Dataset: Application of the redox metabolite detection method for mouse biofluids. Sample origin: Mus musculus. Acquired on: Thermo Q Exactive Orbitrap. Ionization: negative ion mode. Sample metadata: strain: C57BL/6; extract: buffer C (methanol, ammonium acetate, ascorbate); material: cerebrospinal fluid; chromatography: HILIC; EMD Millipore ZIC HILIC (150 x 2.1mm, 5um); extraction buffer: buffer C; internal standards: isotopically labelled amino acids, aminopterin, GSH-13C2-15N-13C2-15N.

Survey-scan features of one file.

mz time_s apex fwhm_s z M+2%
382.818 1226 9.5e4 29 - -
216.931 1226 2.8e4 35 - -
570.729 1227 2.2e4 17 - -
448.790 1227 7.7e4 30 - -
282.903 1227 3.9e4 41 - -
134.047 1227 2.8e4 9 - -
190.036 1227 2.5e4 14 - -
212.002 1227 2.5e4 71 - -
179.056 1227 2.2e4 41 - -
173.118 1227 1.9e4 8 - -
151.076 1227 1.8e4 17 - -
654.703 1227 1.7e4 8 - -
95.986 1229 4.3e4 35 - -
250.919 1229 2.9e4 12 - -
342.826 1230 1.3e5 26 - -
276.854 1230 1.0e5 22 - -
156.952 1230 8.8e4 45 - -
118.958 1230 5.2e4 36 - -
464.764 1230 4.5e4 24 - -
262.878 1230 3.7e4 30 - -
254.863 1230 3.3e4 19 - -
504.756 1230 2.8e4 21 - -
442.772 1230 2.5e4 8 - -
111.028 1230 2.0e4 6 - -
466.762 1230 1.9e4 4 - -
414.813 1230 1.8e4 21 - -
320.835 1230 1.7e4 30 - -
160.949 1232 1.4e5 32 - -
222.885 1232 5.9e4 26 - -
344.824 1232 2.8e4 20 - -
360.798 1232 2.4e4 5 - -
262.904 1232 2.2e4 6 - -
376.801 1232 1.8e4 17 - -
153.031 1232 1.7e4 11 - -
182.964 1232 1.7e4 12 - -
364.849 1232 1.7e4 6 - -
364.991 1233 8.3e4 3 - -
306.985 1233 7.3e4 3 - -
134.047 1233 4.1e4 8 - -
275.013 1233 3.8e4 3 - -
257.982 1233 3.3e4 3 - -
198.990 1233 2.9e4 23 - -
362.993 1233 2.8e4 3 - -
586.703 1233 2.0e4 8 - -
199.134 1233 2.0e4 14 - -
426.937 1233 1.9e4 3 - -
304.870 1233 1.7e4 17 - -
194.906 1233 1.7e4 8 - -
416.947 1233 1.6e4 12 - -
278.852 1234 2.4e4 22 - -
294.179 1234 2.2e4 18 - -
236.861 1235 1.1e5 18 - -
298.877 1235 2.9e4 12 - -
238.859 1235 2.7e4 8 - -
384.817 1235 2.2e4 3 - -
292.828 1235 2.0e4 17 - -
520.730 1235 1.8e4 5 - -
358.800 1236 4.4e4 20 - -
398.792 1236 5.2e4 21 - -
154.915 1236 4.7e4 23 - -
159.103 1236 2.1e4 24 - -
338.870 1236 1.8e4 8 - -
151.077 1236 1.7e4 8 - -
227.071 1236 1.7e4 9 - -
141.056 1236 1.7e4 18 - -
480.737 1237 2.0e4 17 - -
426.799 1238 2.8e4 16 - -
139.976 1238 2.4e4 30 - -
131.071 1238 1.9e4 47 - -
156.940 1238 1.7e4 20 - -
172.917 1239 5.9e4 39 - -
198.905 1239 4.2e4 26 - -
96.985 1239 1.9e4 21 - -
166.066 1239 1.6e4 12 - -
360.827 1241 3.6e4 23 - -
297.153 1241 2.0e4 4 - -
348.841 1241 1.9e4 24 - -
139.076 1242 1.7e4 6 - -
210.926 1244 3.5e4 33 - -
221.182 1244 2.1e4 8 - -
408.808 1244 2.0e4 9 - -
174.041 1244 1.8e4 8 - -
134.047 1245 3.0e4 9 - -
328.850 1245 2.5e4 7 - -
211.134 1245 2.0e4 12 - -
270.893 1247 3.8e4 30 - -
153.092 1247 2.0e4 11 - -
201.113 1247 2.0e4 33 - -
166.023 1248 1.7e4 6 - -
223.134 1250 2.4e4 3 - -
173.118 1250 2.1e4 6 - -
96.977 1251 6.2e4 21 - -
167.038 1251 2.0e4 14 - -
198.004 1253 1.8e4 6 - -
